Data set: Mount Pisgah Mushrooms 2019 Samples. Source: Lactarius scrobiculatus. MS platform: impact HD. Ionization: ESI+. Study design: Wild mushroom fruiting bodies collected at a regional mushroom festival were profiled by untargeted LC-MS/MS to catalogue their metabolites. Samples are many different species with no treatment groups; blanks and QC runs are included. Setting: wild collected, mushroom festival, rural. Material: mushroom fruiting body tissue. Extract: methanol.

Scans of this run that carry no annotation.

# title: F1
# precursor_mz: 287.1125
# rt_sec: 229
Mass | Abund
---: | ---:
128.0378 | 9
136.0507 | 9
140.0474 | 13
143.0591 | 13
145.0752 | 8
147.0578 | 8
156.0683 | 8
157.0810 | 15
185.0768 | 16
195.0852 | 14
197.0957 | 9
201.1140 | 8
212.0508 | 8
216.1214 | 10
217.1038 | 11
227.0841 | 11
229.0703 | 20
242.1005 | 46
242.1370 | 9
244.1134 | 11
244.1537 | 12
254.1368 | 9
257.1494 | 14
259.0793 | 9
269.1527 | 18
270.1692 | 13
285.1836 | 100
287.1085 | 9
END

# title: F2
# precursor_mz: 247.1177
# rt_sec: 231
Mass | Abund
---: | ---:
91.0253 | 32
105.0423 | 41
117.0438 | 42
119.0593 | 52
128.0367 | 21
129.0448 | 30
131.0609 | 100
133.0768 | 36
135.0198 | 25
142.0533 | 25
143.0618 | 52
145.0411 | 34
145.0777 | 47
149.0365 | 24
155.0630 | 22
156.0708 | 25
157.0789 | 28
158.0868 | 36
159.0583 | 42
159.0942 | 23
163.0536 | 61
170.0883 | 20
173.1117 | 77
177.0703 | 46
185.1130 | 25
201.1087 | 88
203.1235 | 21
247.1178 | 50
END

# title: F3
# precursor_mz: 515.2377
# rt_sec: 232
Mass | Abund
---: | ---:
165.0710 | 5
186.0863 | 16
189.1082 | 3
203.1235 | 4
229.1057 | 3
231.1215 | 9
247.1178 | 10
248.1207 | 4
249.1333 | 62
250.1363 | 11
256.1187 | 3
256.1559 | 3
265.1267 | 4
269.1012 | 26
270.1033 | 3
270.1371 | 5
271.1173 | 100
272.1210 | 9
287.1136 | 19
288.1141 | 3
289.1282 | 25
298.2058 | 7
312.1839 | 3
328.1741 | 3
329.1835 | 4
366.1898 | 3
500.3183 | 6
513.2748 | 4
END

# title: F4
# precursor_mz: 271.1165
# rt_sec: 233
Mass | Abund
---: | ---:
105.0416 | 6
107.0575 | 4
119.0568 | 6
121.0746 | 4
129.0461 | 5
133.0760 | 8
141.0458 | 6
143.0255 | 8
143.0591 | 6
145.0749 | 6
155.0636 | 6
156.0670 | 11
157.0835 | 6
171.0954 | 11
197.1128 | 4
199.0936 | 11
212.1252 | 5
215.0872 | 5
227.0895 | 82
228.0945 | 20
229.1000 | 4
239.1376 | 8
240.1438 | 5
253.1574 | 15
254.1626 | 27
267.1781 | 4
269.1867 | 100
271.1154 | 24
END

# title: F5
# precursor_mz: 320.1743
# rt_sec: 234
Mass | Abund
---: | ---:
145.0787 | 3
159.0956 | 4
171.0940 | 2
185.1121 | 8
187.1291 | 5
201.1114 | 3
203.1249 | 3
213.1102 | 8
217.1068 | 4
227.0892 | 3
228.0925 | 4
228.1577 | 9
229.0956 | 5
230.1340 | 3
231.1189 | 4
232.1185 | 2
244.1166 | 4
256.1549 | 100
257.1574 | 16
270.1347 | 6
271.1385 | 7
272.1436 | 20
273.1499 | 3
274.1664 | 15
275.1700 | 4
300.1467 | 5
302.1627 | 17
320.1769 | 3
END

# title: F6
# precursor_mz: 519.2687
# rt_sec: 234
Mass | Abund
---: | ---:
271.1165 | 100
272.1200 | 18
273.1292 | 3
275.1488 | 5
289.1282 | 31
290.1320 | 6
END

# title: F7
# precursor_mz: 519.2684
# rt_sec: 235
Mass | Abund
---: | ---:
231.1217 | 2
250.1371 | 2
271.1167 | 100
272.1201 | 17
273.1298 | 4
289.1281 | 33
290.1316 | 6
END

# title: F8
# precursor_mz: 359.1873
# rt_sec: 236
Mass | Abund
---: | ---:
121.0743 | 3
171.0958 | 4
185.1134 | 12
187.1266 | 4
198.1101 | 3
212.1230 | 4
213.1104 | 8
228.1202 | 4
229.1062 | 17
230.1104 | 4
230.1370 | 50
231.1180 | 6
231.1384 | 5
240.1606 | 9
254.1752 | 16
255.1797 | 4
266.1427 | 4
268.1212 | 4
268.1552 | 100
269.1569 | 16
296.1516 | 8
296.2005 | 6
300.1464 | 4
313.2259 | 5
314.1629 | 39
315.1693 | 6
342.1602 | 3
357.1974 | 4
END

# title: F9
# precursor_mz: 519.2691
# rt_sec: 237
Mass | Abund
---: | ---:
159.0965 | 5
185.0764 | 4
189.1073 | 4
228.1218 | 4
229.1086 | 4
231.1201 | 8
244.1179 | 4
255.1257 | 5
259.0793 | 4
269.1014 | 28
270.1001 | 4
270.1345 | 7
271.1163 | 100
272.1175 | 17
273.1319 | 36
284.1890 | 4
289.1287 | 25
290.1322 | 4
296.1872 | 10
297.1945 | 4
312.1877 | 4
314.1997 | 5
468.2883 | 5
498.3044 | 7
516.2675 | 4
516.3087 | 4
517.2817 | 6
519.2737 | 4
END

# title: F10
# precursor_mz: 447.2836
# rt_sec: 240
Mass | Abund
---: | ---:
131.0610 | 5
133.0409 | 4
145.0416 | 24
145.0781 | 6
159.0585 | 7
161.1104 | 6
173.1115 | 4
187.1288 | 13
189.1077 | 9
197.1135 | 7
201.1090 | 5
203.1247 | 8
213.1095 | 5
215.1256 | 100
216.1290 | 17
217.1396 | 4
227.1262 | 4
231.1222 | 5
245.1382 | 8
259.1552 | 6
295.1569 | 14
299.1884 | 14
305.1416 | 5
401.2760 | 4
419.2875 | 4
429.2724 | 24
430.2764 | 9
447.2834 | 51
END

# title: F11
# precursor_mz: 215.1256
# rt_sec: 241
Mass | Abund
---: | ---:
91.0254 | 36
105.0426 | 21
115.0274 | 26
116.0357 | 24
117.0437 | 25
119.0594 | 14
128.0370 | 15
129.0454 | 28
130.0512 | 17
131.0245 | 36
131.0607 | 87
133.0766 | 8
141.0463 | 11
142.0533 | 13
143.0617 | 34
144.0700 | 11
145.0412 | 100
145.0776 | 42
146.0455 | 8
155.0640 | 9
157.0792 | 30
158.0865 | 14
159.0582 | 27
159.0947 | 18
167.0636 | 9
182.0890 | 8
187.1284 | 16
215.1250 | 34
END

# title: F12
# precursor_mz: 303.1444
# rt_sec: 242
Mass | Abund
---: | ---:
171.0929 | 2
185.0765 | 3
187.0553 | 4
187.0891 | 2
198.0753 | 2
213.0712 | 3
214.0683 | 6
214.1068 | 3
215.0903 | 6
226.0696 | 14
227.0746 | 5
240.0839 | 4
241.0931 | 9
242.0995 | 3
242.1384 | 2
256.1180 | 100
257.1217 | 23
258.1310 | 4
271.1165 | 7
273.1324 | 4
285.1317 | 5
301.1904 | 2
303.1436 | 35
END

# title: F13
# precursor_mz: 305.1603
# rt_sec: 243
Mass | Abund
---: | ---:
119.0600 | 3
131.0600 | 3
145.0754 | 3
157.0812 | 3
158.0854 | 4
159.0584 | 3
159.0933 | 4
173.1104 | 5
174.0709 | 3
185.1127 | 3
201.1087 | 6
202.1138 | 3
215.0885 | 6
216.0947 | 4
217.1021 | 3
229.1021 | 8
242.1402 | 4
243.0876 | 3
257.1231 | 7
257.1608 | 5
258.1329 | 10
259.1371 | 3
260.1466 | 3
271.1172 | 3
273.1325 | 74
274.1371 | 7
303.1441 | 16
305.1597 | 100
END

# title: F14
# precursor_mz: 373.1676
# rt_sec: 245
Mass | Abund
---: | ---:
84.0141 | 2
171.0980 | 2
201.1083 | 2
211.1209 | 2
225.1096 | 4
226.1420 | 2
228.1202 | 2
242.1036 | 3
242.1399 | 5
244.1178 | 10
246.1326 | 3
258.1713 | 3
268.1191 | 2
272.1165 | 3
280.1212 | 12
280.1550 | 7
281.1234 | 3
282.1358 | 100
283.1393 | 20
284.1465 | 3
308.1489 | 2
310.1293 | 3
326.1613 | 3
328.1454 | 4
328.1794 | 4
354.1598 | 4
356.1355 | 4
END

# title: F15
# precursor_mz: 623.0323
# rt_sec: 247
Mass | Abund
---: | ---:
289.9304 | 6
331.9430 | 10
333.9401 | 4
351.9507 | 7
353.9463 | 4
393.9636 | 15
413.9699 | 7
415.9658 | 11
455.9819 | 19
457.9818 | 4
475.9882 | 17
477.9847 | 33
478.9842 | 4
540.0035 | 84
541.0052 | 12
558.0145 | 26
620.3317 | 9
621.3391 | 6
623.0311 | 100
END

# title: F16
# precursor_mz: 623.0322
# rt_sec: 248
Mass | Abund
---: | ---:
289.9317 | 4
331.9430 | 8
351.9508 | 6
393.9635 | 15
413.9679 | 11
415.9662 | 12
455.9815 | 15
457.9756 | 5
475.9877 | 14
477.9855 | 28
540.0040 | 85
541.0088 | 9
558.0153 | 23
574.3277 | 6
576.3408 | 4
620.3339 | 21
621.3336 | 12
623.0312 | 100
END

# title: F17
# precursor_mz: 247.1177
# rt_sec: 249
Mass | Abund
---: | ---:
91.0253 | 16
105.0425 | 22
117.0438 | 20
119.0589 | 21
122.9827 | 25
129.0454 | 24
131.0604 | 33
143.0613 | 29
144.0693 | 39
145.0413 | 28
145.0774 | 23
155.0620 | 15
156.0727 | 14
157.0796 | 19
158.0863 | 21
159.0571 | 17
159.0953 | 37
161.0374 | 13
173.1113 | 17
177.1065 | 22
186.0840 | 14
187.0929 | 100
188.0953 | 13
201.1083 | 29
215.0896 | 36
217.1044 | 32
229.1053 | 27
245.1019 | 43
END

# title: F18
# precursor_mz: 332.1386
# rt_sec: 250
Mass | Abund
---: | ---:
157.0424 | 6
171.0963 | 3
173.1109 | 5
199.0568 | 3
199.0928 | 16
200.0955 | 4
201.1077 | 3
226.0699 | 33
227.0731 | 4
228.1582 | 4
240.0881 | 2
242.1370 | 3
268.1191 | 100
268.1537 | 6
269.1227 | 16
270.1324 | 3
270.1707 | 3
274.1661 | 11
286.1672 | 14
288.1464 | 4
314.1256 | 4
314.1631 | 3
332.1387 | 8
END

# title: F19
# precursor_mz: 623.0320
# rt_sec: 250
Mass | Abund
---: | ---:
289.9301 | 4
290.9158 | 4
296.1508 | 5
331.9446 | 8
351.9513 | 5
353.9456 | 4
368.1879 | 4
393.9632 | 17
413.9710 | 10
415.9649 | 7
455.9818 | 13
457.9766 | 5
475.9903 | 17
477.9842 | 27
540.0037 | 74
541.0076 | 8
558.0161 | 23
574.3273 | 7
576.3431 | 5
620.3333 | 20
621.3373 | 12
623.0316 | 100
END

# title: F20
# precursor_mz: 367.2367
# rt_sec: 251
Mass | Abund
---: | ---:
105.0433 | 3
107.0217 | 2
109.0747 | 3
131.0612 | 3
149.0725 | 2
173.1136 | 4
181.0800 | 2
187.0917 | 2
187.1305 | 2
201.1090 | 2
212.1254 | 3
217.1069 | 2
218.1415 | 2
234.1353 | 7
236.1171 | 2
256.1157 | 2
268.1552 | 2
272.1381 | 2
291.2027 | 2
292.1616 | 2
302.1964 | 4
309.1307 | 2
320.1511 | 3
322.1821 | 3
351.1995 | 2
365.1507 | 2
365.2234 | 9
367.2371 | 100
END

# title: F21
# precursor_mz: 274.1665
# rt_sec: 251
Mass | Abund
---: | ---:
70.0330 | 12
88.0463 | 37
91.0254 | 5
102.0639 | 13
106.0590 | 46
107.0595 | 4
131.0620 | 5
140.0462 | 6
143.0613 | 4
145.0792 | 4
154.0672 | 4
157.0789 | 7
159.0917 | 4
185.1132 | 14
187.1289 | 8
195.0974 | 8
198.1085 | 4
212.2191 | 8
213.1097 | 21
230.2317 | 17
241.1299 | 6
246.1703 | 4
256.1548 | 18
256.2484 | 100
257.1617 | 4
257.2514 | 7
272.1503 | 7
274.1664 | 40
END

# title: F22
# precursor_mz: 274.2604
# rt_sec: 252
Mass | Abund
---: | ---:
70.0326 | 3
85.0714 | 1
88.0459 | 11
89.0498 | 1
102.0635 | 5
103.0667 | 1
106.0592 | 10
107.0597 | 1
131.0608 | 1
143.0610 | 1
159.0932 | 1
173.1104 | 1
185.1118 | 1
187.1269 | 1
212.2209 | 2
230.1367 | 1
230.2305 | 4
231.2336 | 1
256.1533 | 1
256.2493 | 19
257.2525 | 2
274.2603 | 100
END

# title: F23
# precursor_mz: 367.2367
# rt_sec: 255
Mass | Abund
---: | ---:
105.0420 | 11
133.0298 | 9
143.0605 | 8
174.0656 | 10
186.0916 | 8
201.1105 | 14
202.0673 | 8
212.0911 | 9
212.1361 | 8
217.0974 | 13
218.1011 | 51
218.1375 | 36
234.1327 | 48
235.1088 | 10
235.1352 | 9
240.1575 | 11
246.1323 | 24
247.1393 | 11
256.1163 | 10
298.0941 | 53
299.1000 | 13
302.1986 | 98
303.2005 | 9
317.0955 | 8
320.1555 | 9
322.1666 | 8
365.2162 | 12
367.2369 | 100
END

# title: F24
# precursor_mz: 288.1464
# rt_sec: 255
Mass | Abund
---: | ---:
88.0462 | 18
118.0601 | 9
122.0551 | 4
145.0767 | 2
157.0785 | 3
175.1275 | 3
184.0938 | 2
185.1129 | 6
187.1299 | 3
203.1247 | 5
213.1113 | 3
214.1402 | 3
231.1213 | 2
242.1381 | 40
242.2321 | 100
243.1408 | 6
243.2363 | 7
249.1331 | 3
272.2438 | 6
288.1459 | 3
END

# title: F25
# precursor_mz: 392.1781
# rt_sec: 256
Mass | Abund
---: | ---:
244.1171 | 6
346.1705 | 100
347.1741 | 24
348.1852 | 24
349.1896 | 4
392.1782 | 95
END

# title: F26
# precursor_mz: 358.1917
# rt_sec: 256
Mass | Abund
---: | ---:
244.1181 | 8
245.1220 | 2
256.1187 | 17
257.1219 | 3
270.1354 | 15
271.1383 | 3
312.1847 | 75
313.1881 | 15
314.1966 | 3
358.1923 | 100
END

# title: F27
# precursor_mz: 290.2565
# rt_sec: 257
Mass | Abund
---: | ---:
88.0457 | 11
91.0251 | 8
105.0430 | 5
118.0605 | 8
121.0760 | 9
131.0616 | 8
142.0540 | 6
145.0786 | 6
155.0641 | 6
156.0705 | 5
157.0788 | 11
159.0944 | 9
171.0992 | 6
185.1127 | 6
187.1265 | 6
201.1089 | 9
229.1048 | 14
230.1082 | 6
231.0844 | 6
231.1225 | 10
242.1387 | 31
242.2323 | 100
243.1389 | 6
243.2356 | 8
244.1538 | 7
259.0787 | 19
272.1497 | 5
290.2569 | 42
END

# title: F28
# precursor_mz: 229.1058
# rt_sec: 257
Mass | Abund
---: | ---:
115.0278 | 7
128.0370 | 13
129.0448 | 14
131.0611 | 18
141.0458 | 7
142.0541 | 16
143.0615 | 28
144.0682 | 9
145.0411 | 35
145.0775 | 12
153.0475 | 12
155.0629 | 11
156.0710 | 9
157.0786 | 11
158.0868 | 20
159.0585 | 11
168.0721 | 14
171.0593 | 9
173.0385 | 16
173.1114 | 15
183.0968 | 9
185.0761 | 7
185.1128 | 10
187.0556 | 8
199.0566 | 14
201.1089 | 21
213.1098 | 10
229.1056 | 100
END

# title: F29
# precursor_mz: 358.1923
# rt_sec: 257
Mass | Abund
---: | ---:
183.0947 | 2
201.1082 | 3
229.1056 | 2
242.1393 | 2
243.0833 | 2
244.1186 | 11
245.1182 | 2
256.1190 | 20
257.1245 | 4
258.1342 | 18
270.1364 | 16
271.1380 | 2
272.1512 | 5
282.1360 | 3
298.1678 | 2
298.2039 | 5
312.1845 | 79
313.1881 | 17
314.1991 | 30
315.2026 | 3
346.1699 | 7
358.1920 | 100
END

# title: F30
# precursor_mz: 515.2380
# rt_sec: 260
Mass | Abund
---: | ---:
225.1082 | 33
226.1124 | 6
243.1194 | 7
269.1007 | 100
270.1045 | 17
271.1086 | 2
END

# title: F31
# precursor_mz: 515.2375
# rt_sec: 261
Mass | Abund
---: | ---:
173.1144 | 17
185.0775 | 12
186.0822 | 12
189.1091 | 12
217.1022 | 13
225.1088 | 30
226.1053 | 10
227.0926 | 12
229.1055 | 13
233.0988 | 9
235.1152 | 10
245.1015 | 10
256.1212 | 27
257.1184 | 14
269.1003 | 100
271.1153 | 12
277.1281 | 23
298.1671 | 9
298.2072 | 10
312.1877 | 43
313.1870 | 12
366.1571 | 16
495.2348 | 11
498.2463 | 10
512.2513 | 12
512.2892 | 12
513.2383 | 24
513.2928 | 14
END

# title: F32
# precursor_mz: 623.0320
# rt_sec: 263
Mass | Abund
---: | ---:
269.9222 | 4
289.9310 | 5
331.9441 | 8
333.1935 | 6
351.9500 | 7
393.9625 | 14
413.9719 | 8
415.9652 | 9
455.9816 | 15
457.9789 | 4
475.9881 | 14
477.9841 | 33
540.0040 | 77
541.0064 | 9
558.0164 | 24
623.0314 | 100
END

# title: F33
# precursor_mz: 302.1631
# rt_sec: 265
Mass | Abund
---: | ---:
121.0755 | 3
122.0339 | 2
136.0516 | 13
157.0789 | 2
171.0950 | 2
185.1124 | 6
213.1093 | 3
228.1582 | 6
241.1301 | 2
256.1548 | 100
257.1581 | 17
258.1674 | 3
302.1627 | 4
END

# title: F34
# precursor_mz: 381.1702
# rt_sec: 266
Mass | Abund
---: | ---:
105.0416 | 1
120.0545 | 1
131.0578 | 1
133.0782 | 1
138.0285 | 21
139.0303 | 2
157.0801 | 1
161.1090 | 1
185.1109 | 2
187.1302 | 1
189.1063 | 2
203.1258 | 1
213.1051 | 1
214.1069 | 2
227.0425 | 1
228.1230 | 2
245.0521 | 2
266.1020 | 25
267.1072 | 4
284.1122 | 2
293.1757 | 1
304.1591 | 6
332.1923 | 3
333.1947 | 2
336.1836 | 10
337.1864 | 4
346.2071 | 1
381.1697 | 100
END

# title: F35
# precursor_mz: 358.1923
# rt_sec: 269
Mass | Abund
---: | ---:
185.1136 | 4
199.0940 | 2
202.0675 | 2
203.1246 | 3
213.1088 | 6
227.0863 | 11
228.0919 | 3
230.0650 | 4
230.1364 | 3
242.1367 | 4
244.1174 | 47
245.0892 | 5
245.1349 | 13
246.1395 | 4
256.1183 | 55
257.1230 | 8
258.1348 | 5
260.1471 | 2
270.1342 | 5
286.1297 | 21
296.1523 | 2
298.2037 | 30
312.1839 | 100
313.1882 | 17
314.1967 | 5
316.2157 | 3
344.2092 | 2
358.1935 | 9
END

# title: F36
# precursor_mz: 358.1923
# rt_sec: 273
Mass | Abund
---: | ---:
105.0425 | 5
185.1164 | 5
199.0946 | 11
200.0509 | 9
224.0913 | 11
227.0900 | 15
228.1239 | 5
230.1402 | 5
242.1030 | 30
242.1367 | 7
244.1185 | 12
254.1035 | 20
256.1188 | 64
257.1220 | 10
258.1269 | 5
268.1549 | 9
270.1342 | 22
296.1518 | 100
297.1559 | 8
298.2060 | 29
299.1191 | 5
312.1841 | 75
313.1889 | 15
314.1611 | 6
314.2000 | 9
316.2169 | 5
356.1738 | 7
358.1924 | 11
END

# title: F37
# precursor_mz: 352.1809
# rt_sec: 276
Mass | Abund
---: | ---:
154.1001 | 3
159.0945 | 2
160.1025 | 7
161.1075 | 2
171.0948 | 2
172.1122 | 3
174.1088 | 2
175.1175 | 4
187.1155 | 3
203.1121 | 7
204.1200 | 4
214.1047 | 4
215.1133 | 6
217.1299 | 3
229.0575 | 2
244.1157 | 3
247.0690 | 3
269.0915 | 2
278.1396 | 3
301.1288 | 4
306.1733 | 100
307.1762 | 19
308.1822 | 4
310.1680 | 8
352.1808 | 42
END

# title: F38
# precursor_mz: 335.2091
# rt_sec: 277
Mass | Abund
---: | ---:
95.0573 | 3
107.0584 | 2
131.0642 | 3
143.0622 | 4
145.0771 | 3
147.0918 | 2
157.0797 | 2
163.0918 | 2
171.0928 | 2
173.1102 | 4
174.1138 | 5
176.1246 | 6
177.0717 | 2
185.0757 | 2
185.1092 | 4
201.1062 | 4
202.1112 | 3
211.0806 | 2
216.0936 | 2
217.0950 | 2
231.1248 | 3
242.1716 | 2
255.1431 | 2
256.1589 | 3
260.1266 | 2
290.1642 | 3
294.2324 | 5
335.2074 | 100
END

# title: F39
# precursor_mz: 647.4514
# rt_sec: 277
Mass | Abund
---: | ---:
286.1684 | 2
314.1611 | 3
333.1891 | 2
335.2094 | 100
336.2116 | 18
337.2245 | 16
338.2263 | 2
382.1760 | 4
398.1921 | 2
644.3970 | 3
645.2675 | 3
645.3198 | 3
645.3746 | 2
END

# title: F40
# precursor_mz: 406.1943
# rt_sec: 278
Mass | Abund
---: | ---:
121.0754 | 3
159.0951 | 4
173.1105 | 6
183.1003 | 3
197.0665 | 5
217.1062 | 6
225.0622 | 5
258.0934 | 4
270.2088 | 4
299.1200 | 10
301.1306 | 5
326.1539 | 4
328.1532 | 4
330.1769 | 4
342.1392 | 6
343.1433 | 4
345.1265 | 13
346.1708 | 100
347.1737 | 27
348.1791 | 7
360.1883 | 5
362.1634 | 6
362.2044 | 8
374.1718 | 3
376.1818 | 4
388.1469 | 43
389.1450 | 9
406.1926 | 87
END

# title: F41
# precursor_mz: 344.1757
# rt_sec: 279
Mass | Abund
---: | ---:
147.0963 | 7
152.0494 | 8
157.0719 | 8
171.0942 | 15
197.1122 | 16
198.1090 | 11
201.1082 | 8
213.1337 | 14
215.0892 | 49
216.0880 | 7
230.1343 | 8
232.1182 | 16
233.0977 | 9
244.1162 | 41
260.1451 | 8
268.1193 | 7
268.1588 | 16
272.1520 | 14
283.1571 | 8
286.1660 | 7
296.1858 | 8
298.1667 | 18
300.1841 | 100
301.1863 | 8
316.1818 | 57
317.1857 | 9
326.2032 | 10
342.1959 | 12
END

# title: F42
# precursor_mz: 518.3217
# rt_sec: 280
Mass | Abund
---: | ---:
86.0670 | 5
104.0795 | 24
124.9744 | 5
184.0537 | 100
185.0572 | 6
258.0973 | 2
337.2629 | 10
500.3107 | 4
518.3210 | 13
END

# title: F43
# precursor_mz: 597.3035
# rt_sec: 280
Mass | Abund
---: | ---:
81.0395 | 3
95.0567 | 4
98.9559 | 5
109.0741 | 3
121.0762 | 2
135.0926 | 2
147.0936 | 2
154.9882 | 16
173.0001 | 5
245.2110 | 3
261.0234 | 4
263.2229 | 7
317.0510 | 3
335.0646 | 4
337.2638 | 100
338.2676 | 27
339.2701 | 3
END

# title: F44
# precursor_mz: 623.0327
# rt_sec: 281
Mass | Abund
---: | ---:
264.9927 | 5
283.0061 | 10
289.9314 | 4
331.9428 | 6
337.2646 | 4
338.2665 | 4
351.9492 | 6
353.9460 | 4
393.9640 | 14
413.9718 | 9
415.9674 | 11
440.2206 | 8
455.9839 | 12
475.9886 | 16
477.9855 | 29
540.0048 | 82
541.0059 | 8
558.0172 | 30
619.2810 | 4
620.2883 | 18
621.2894 | 6
623.0321 | 100
END

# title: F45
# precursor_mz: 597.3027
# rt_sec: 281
Mass | Abund
---: | ---:
81.0395 | 4
93.0412 | 2
95.0572 | 6
98.9561 | 9
107.0594 | 2
109.0732 | 4
121.0763 | 2
123.0912 | 2
135.0916 | 3
137.1078 | 2
147.0942 | 2
154.9882 | 13
173.0002 | 5
229.1065 | 2
245.2106 | 3
261.0227 | 6
263.2213 | 7
317.0522 | 2
318.1592 | 2
335.0655 | 4
337.2632 | 100
338.2677 | 25
339.2695 | 4
END

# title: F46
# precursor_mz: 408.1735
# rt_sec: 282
Mass | Abund
---: | ---:
199.0931 | 8
224.0895 | 2
284.0948 | 4
296.0949 | 2
302.1063 | 7
326.1431 | 26
327.1466 | 6
344.1546 | 100
345.1578 | 25
346.1619 | 4
378.2006 | 3
390.1608 | 3
408.1734 | 10
END

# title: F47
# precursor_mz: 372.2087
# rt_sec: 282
Mass | Abund
---: | ---:
198.0365 | 3
199.0934 | 2
201.1098 | 2
226.1103 | 3
228.0944 | 2
228.1194 | 2
229.1057 | 2
242.1009 | 5
244.1166 | 18
245.1183 | 3
254.1027 | 28
255.1106 | 3
256.1180 | 23
257.1220 | 5
270.1356 | 15
271.1401 | 6
284.1506 | 2
296.1161 | 5
310.1705 | 8
312.1853 | 100
313.1891 | 18
314.1937 | 3
328.2130 | 4
330.1752 | 5
372.2083 | 100
END

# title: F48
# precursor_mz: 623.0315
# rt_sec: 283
Mass | Abund
---: | ---:
289.9329 | 4
331.9454 | 7
351.9503 | 7
393.9633 | 13
413.9717 | 11
415.9661 | 9
455.9842 | 12
457.9801 | 5
475.9891 | 12
477.9840 | 28
540.0040 | 82
541.0049 | 7
558.0162 | 26
623.0325 | 100
END

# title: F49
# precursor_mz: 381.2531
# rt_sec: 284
Mass | Abund
---: | ---:
81.0398 | 5
130.0469 | 2
149.1121 | 2
155.0638 | 2
186.0893 | 2
201.1073 | 3
209.0976 | 2
243.0706 | 2
256.1211 | 2
262.1617 | 2
263.1178 | 4
275.0817 | 2
281.1598 | 2
314.2005 | 3
315.1513 | 12
320.1898 | 4
321.1913 | 2
323.1323 | 2
333.1637 | 11
334.1718 | 3
338.1680 | 2
338.2015 | 4
340.2170 | 3
351.1779 | 3
362.2059 | 3
379.1947 | 2
379.2305 | 4
381.2537 | 100
END

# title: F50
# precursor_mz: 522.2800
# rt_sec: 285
Mass | Abund
---: | ---:
88.0100 | 9
95.0574 | 5
98.9563 | 9
106.0228 | 5
107.0576 | 2
109.0739 | 4
121.0758 | 3
123.0904 | 3
133.0765 | 2
154.9876 | 14
161.1106 | 2
173.0002 | 16
175.1276 | 2
245.1021 | 3
245.2107 | 4
260.0383 | 2
263.2222 | 13
264.2253 | 2
337.2635 | 100
338.2679 | 25
339.2681 | 3
350.2587 | 11
351.2622 | 4
END

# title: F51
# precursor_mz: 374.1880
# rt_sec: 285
Mass | Abund
---: | ---:
198.0364 | 12
199.0912 | 3
200.0504 | 3
201.1092 | 2
224.0908 | 3
226.0714 | 2
229.1044 | 3
242.1026 | 13
242.1367 | 2
243.1079 | 2
254.1032 | 100
255.1063 | 14
258.1338 | 9
268.1181 | 7
272.1515 | 5
296.1892 | 2
298.2048 | 11
310.1685 | 21
311.1707 | 2
312.1849 | 3
314.1996 | 17
315.2029 | 4
316.2157 | 4
328.2162 | 5
330.1765 | 5
356.1777 | 3
358.2299 | 2
374.1909 | 8
END
